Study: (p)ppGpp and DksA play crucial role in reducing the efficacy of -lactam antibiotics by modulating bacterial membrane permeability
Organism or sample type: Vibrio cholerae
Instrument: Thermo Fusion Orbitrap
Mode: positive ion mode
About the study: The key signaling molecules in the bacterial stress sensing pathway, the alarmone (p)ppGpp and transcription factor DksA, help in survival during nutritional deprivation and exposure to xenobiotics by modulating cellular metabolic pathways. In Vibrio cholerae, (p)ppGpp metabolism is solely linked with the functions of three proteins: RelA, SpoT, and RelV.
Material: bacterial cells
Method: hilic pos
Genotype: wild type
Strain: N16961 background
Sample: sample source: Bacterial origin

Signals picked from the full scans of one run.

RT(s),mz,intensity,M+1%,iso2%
373,361.0656,9.9e3,-,-
373,320.2878,7.8e3,-,-
375,340.0195,6.2e4,-,-
375,166.0532,4.7e4,-,-
375,521.8165,3.6e4,56,-
375,271.0691,3.4e4,-,-
375,286.8887,3.3e4,-,-
375,306.9382,3.0e4,-,-
375,464.0814,3.0e4,-,-
375,345.0708,3.0e4,-,-
375,76.0395,2.7e4,-,-
375,349.0545,2.0e4,-,-
375,186.0761,1.9e4,-,-
375,268.9823,1.7e4,-,-
375,288.2031,1.7e4,-,-
375,377.9755,1.7e4,-,-
375,270.9147,1.7e4,-,-
375,137.0459,1.3e4,-,-
375,297.2173,1.3e4,-,-
375,346.0203,1.1e4,-,-
375,132.0656,1.1e4,-,-
375,216.9065,1.0e4,-,-
375,276.2534,1.0e4,-,-
375,309.2273,9.0e3,-,-
377,285.0848,8.0e4,-,-
377,203.1138,6.7e4,-,-
377,284.0531,6.2e4,-,-
377,302.0636,6.0e4,-,-
377,646.0562,3.3e4,-,-
377,227.1139,3.2e4,-,-
377,322.1246,2.9e4,-,-
377,87.0442,2.4e4,-,-
377,86.0602,2.1e4,-,-
377,248.0319,2.1e4,-,-
377,308.0644,2.1e4,-,-
377,410.8816,1.5e4,-,-
377,290.9643,1.4e4,-,-
377,492.9885,1.2e4,-,-
377,367.2381,8.5e3,-,-
377,158.1652,7.2e3,-,-
377,452.3219,6.8e3,-,-
379,116.0108,7.3e4,-,-
379,559.0227,6.9e4,-,-
379,596.9786,5.4e4,-,-
379,185.0323,4.5e4,-,-
379,521.0668,3.9e4,-,-
379,374.9047,3.7e4,-,-
379,508.9625,2.6e4,-,-
379,130.0976,2.5e4,-,-
379,189.1346,2.5e4,-,-
379,346.0411,2.3e4,-,-
379,273.0370,2.3e4,-,-
379,358.9307,2.1e4,-,-
379,581.0047,2.0e4,-,-
379,244.1292,1.9e4,-,-
379,101.0711,1.9e4,-,-
379,363.0812,1.3e4,-,-
379,305.0009,1.3e4,-,-
379,145.0496,1.3e4,-,-
379,247.0479,9.6e3,-,-
379,455.0120,9.6e3,-,-
380,106.0500,7.9e4,-,-
380,225.0159,5.7e4,-,-
380,472.8816,5.6e4,-,-
380,243.0265,4.0e4,-,-
380,456.9075,3.3e4,-,-
380,152.0567,3.0e4,-,-
380,87.0554,2.9e4,-,-
380,223.0826,2.5e4,-,-
380,129.1023,2.3e4,-,-
380,399.9710,2.2e4,-,-
380,208.9725,1.9e4,-,-
380,150.0065,1.9e4,-,-
380,662.0509,1.7e4,-,-
380,439.9771,1.6e4,-,-
380,565.3327,1.6e4,-,-
380,384.8655,1.4e4,-,-
380,171.1128,1.4e4,-,-
380,383.9970,1.1e4,-,-
380,365.0623,9.7e3,-,-
380,252.1442,8.3e3,-,-
380,95.0241,8.1e3,-,-
380,169.0972,7.2e3,-,-
380,218.9843,6.1e3,-,-
382,381.0794,7.2e4,-,-
382,360.1501,6.6e4,-,-
382,175.1077,5.6e4,-,-
382,517.0123,4.4e4,-,-
382,434.9257,4.3e4,-,-
382,556.3217,4.2e4,51,-
382,268.0850,3.5e4,-,-
382,386.0472,2.9e4,-,-
382,145.1336,2.3e4,-,-
382,501.0383,2.2e4,-,-
382,418.9519,1.9e4,-,-
382,537.9540,1.7e4,-,-
382,608.8147,1.6e4,-,-
382,474.8795,1.4e4,-,-
382,127.0391,1.4e4,-,-
382,192.9987,1.3e4,-,-
